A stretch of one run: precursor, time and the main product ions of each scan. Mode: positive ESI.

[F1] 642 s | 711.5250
strong (>30%): 413.2758 711.5206
medium (5-30%): 115.0821 120.9660 137.0641 159.0739 160.0418 164.0038 175.0730 201.0658 274.1974 343.2231 377.3143 400.3065 414.2736 612.4912 671.4065 708.6053

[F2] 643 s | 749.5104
strong (>30%): 749.5150
medium (5-30%): 210.1886 219.0210 272.0694 313.1299 413.2975 575.5085 604.5150 604.5500 658.3553 669.3839 669.4422 670.4511 711.5400 712.5358 745.5825 746.4700 747.4670

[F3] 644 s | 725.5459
strong (>30%): 109.1002 120.9642 164.0068 197.0825 562.4829 583.4658 685.4332 725.5444
medium (5-30%): 115.0889 121.0984 123.1175 161.1355 237.1108 263.1247 283.1690 319.1858 561.4913 585.4862

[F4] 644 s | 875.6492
strong (>30%): 875.6575
weak (<5%): 224.0828 292.2214 419.0190 466.2697 583.2296 703.5467 767.5815 790.7427 805.5116 818.7533 872.1551 872.6677 872.7484 873.0383 873.1260 873.6330 874.1014

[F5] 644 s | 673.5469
strong (>30%): 115.0893 137.0652 673.5403
medium (5-30%): 116.0655 133.0834 134.1014 239.2300 294.2835 352.3010 353.3123 372.3202 377.3332 392.2900 395.3223 559.4754 560.4431 629.4693 670.5533

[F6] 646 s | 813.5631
strong (>30%): 705.5152 706.5179 781.5291 809.4720 810.4645 813.5565
medium (5-30%): 196.0596 213.0496 228.1808 252.1080 400.1595 708.4940 737.5601 754.6143 782.5465 786.5399 809.4131 811.4701

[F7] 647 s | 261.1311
strong (>30%): 261.1306
medium (5-30%): 98.0935 121.0681 159.1074 162.9831 174.1012 180.1263 202.8705 204.0987 214.0650 259.1858
weak (<5%): 220.1020

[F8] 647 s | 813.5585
strong (>30%): 705.5183 706.5157 810.4611 813.5574
medium (5-30%): 210.0833 213.0532 437.3021 550.2193 705.4409 707.5092 737.5313 738.5239 781.5175 782.5505 783.5372 809.4620 811.4791 811.6127

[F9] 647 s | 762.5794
strong (>30%): 135.1203 164.0056 185.9918 195.0039 603.5347 625.5272 650.4727 651.4483 723.5016 733.5126 735.5318
medium (5-30%): 176.9977 205.0490 243.0590 362.1961 446.2809 604.4608 734.5349

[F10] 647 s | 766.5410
strong (>30%): 120.9639 164.0063 195.0026 603.5333 766.5497
medium (5-30%): 176.9907 198.9728 441.2340 575.5026 604.5360 625.5122 626.5140 723.4954 733.5154 734.5172 762.5829 763.5499 764.5928

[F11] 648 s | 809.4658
strong (>30%): 809.4620
medium (5-30%): 198.9730 373.2775 705.5172 754.4973 781.5322 805.5957 806.5023 806.6086 807.6336
weak (<5%): 245.0854 310.1825 558.2816 669.7386 738.5190 748.5443 805.4964 806.4719

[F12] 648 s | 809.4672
strong (>30%): 809.4703
medium (5-30%): 167.9873 198.9740 705.5135 805.6135 806.6088 807.6205
weak (<5%): 98.0775 277.0974 311.2457 348.2254 349.1819 413.2768 669.5665 774.4534 805.4803 805.5372 807.4985

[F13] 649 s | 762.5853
strong (>30%): 164.0088 198.9772 650.4536 762.5882
medium (5-30%): 120.9643 195.0002 288.1194 589.5175 603.5322 620.5447 625.5229 625.5464 651.4638 696.5624 733.5062 734.5366 758.5056 758.5381

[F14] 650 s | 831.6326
strong (>30%): 831.6357
weak (<5%): 140.0966 198.9718 233.1184 299.0679 300.0651 355.0844 592.5958 651.5567 683.4268 689.5629 696.5759 762.5080 763.5060 764.4634 765.5052 787.4863 788.5084

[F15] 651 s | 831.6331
strong (>30%): 831.6304
medium (5-30%): 355.2245 683.4172 689.5369 695.5723 762.4792 763.4995 763.5258 765.4526 765.5026 829.6351
weak (<5%): 256.0429 261.0459 356.0577 762.5267 787.4664 787.4972 828.5956

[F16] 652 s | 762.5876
strong (>30%): 164.0078 762.5944
medium (5-30%): 95.0859 195.0050 198.9708 247.2452 340.2766 362.1961 381.2990 565.5184 575.5161 603.5459 625.5188 626.5120 650.4535 651.4136 691.4924 723.4971

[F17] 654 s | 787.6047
strong (>30%): 787.6046
medium (5-30%): 195.0016 198.9734
weak (<5%): 160.1576 184.0643 197.0040 210.9734 351.2254 441.2151 506.2772 612.5043 727.5024 784.5184 784.8329 785.4935 785.5255 785.5839 786.0436

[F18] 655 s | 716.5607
strong (>30%): 137.0692 417.3092 577.5190 601.4833 716.5644
medium (5-30%): 124.1202 163.1456 325.1913 399.2978 419.3143 563.5193 577.5804 578.5328 605.4781 713.5303 713.9938 714.5137 714.5967

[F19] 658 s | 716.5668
strong (>30%): 137.0702 417.3106 577.5167 716.5667
medium (5-30%): 138.0644 205.0819 308.2932 389.3044 399.2937 413.2719 418.3154 435.1876 578.5319 601.4765 606.4666 713.5358 714.5242 714.5940

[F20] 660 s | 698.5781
strong (>30%): 115.0857
medium (5-30%): 116.0732 116.0901 123.1209 137.1340 164.0094 235.2085 349.2808 367.2994 368.2824 378.3264 385.3063 386.2990 413.2756 655.4256 695.5231 695.5904 696.5321

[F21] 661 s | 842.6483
strong (>30%): 842.6561
medium (5-30%): 193.0820 447.3460 651.5530 675.3434 729.4974 730.5289 826.6246 840.6232
weak (<5%): 184.0729 271.9734 278.0386 549.4106 551.2125 597.0499 711.5378 729.5976 840.5682

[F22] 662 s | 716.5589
strong (>30%): 137.0675 417.3052 577.5149 716.5606
medium (5-30%): 111.1183 265.2476 321.2487 400.2880 414.2729 415.2229 578.5059 601.4874 602.4905 605.4669 697.5367 699.5703 713.5084 713.5735

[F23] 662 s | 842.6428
strong (>30%): 842.6409
medium (5-30%): 158.9669 177.0581 186.9875 237.2168 413.2635 728.5005 730.5214 731.5104 811.5320 840.5362 840.6270
weak (<5%): 113.0564 156.0712 207.0943 235.0917 311.2616 619.3207

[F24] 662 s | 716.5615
strong (>30%): 137.0650 417.3167 577.5168 601.4841 713.5237 716.5536
medium (5-30%): 95.0870 117.9584 167.9949 265.2501 407.2777 414.2536 418.3217 551.5118 577.4485 713.5734 714.4677 714.5926

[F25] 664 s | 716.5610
strong (>30%): 137.0683 417.3095 577.5081 601.4739 716.5642
medium (5-30%): 280.9467 282.2736 341.3585 400.2920 413.2907 414.2793 577.5750 578.5232 579.5404 602.5080 712.5402 713.5104 713.5490

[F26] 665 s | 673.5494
strong (>30%): 115.0880 137.0683 352.2961 671.5383 673.5488
medium (5-30%): 116.0672 116.0923 133.0975 134.1008 371.3297 391.2852 395.3285 559.4794 560.4894 603.5128 655.5249 656.5146 670.5769

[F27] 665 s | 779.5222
strong (>30%): 195.0048 198.9733 259.0602 413.2750 711.4976 712.5089 779.5230
medium (5-30%): 175.0788 176.9905 253.0088 259.0349 313.2832 352.2918 564.5461 641.4875 710.5288 712.5505 777.4060

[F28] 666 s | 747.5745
strong (>30%): 745.5706 747.5753
medium (5-30%): 195.0058 265.2599 521.3137 523.3265 575.5045 603.5358 604.5331 605.5422 633.4212 635.4454 635.5407 636.4537 743.5933 744.5920
weak (<5%): 109.1039 302.2160

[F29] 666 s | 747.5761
strong (>30%): 747.5806
medium (5-30%): 195.0000 521.3246 603.5341 604.5491 605.5447 635.4541 635.4960 636.4661 745.5686
weak (<5%): 196.0069 242.0715 308.2926 339.2917 523.3362 633.4207 636.4225 745.4824

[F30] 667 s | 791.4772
strong (>30%): 198.9715 721.5008 788.5134 789.5089 791.4716
medium (5-30%): 182.0022 185.9812 187.1568 198.9331 199.9890 215.1044 322.1049 327.3011 509.2156 581.8938 728.4714 789.4615 789.5872

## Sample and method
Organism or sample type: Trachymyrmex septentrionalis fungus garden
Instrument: maXis
Method: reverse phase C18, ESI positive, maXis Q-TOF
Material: fungus garden
Latitude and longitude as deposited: 34.92 N, 79.35 W
Extract: dichloromethane-methanol 2:1
Dataset: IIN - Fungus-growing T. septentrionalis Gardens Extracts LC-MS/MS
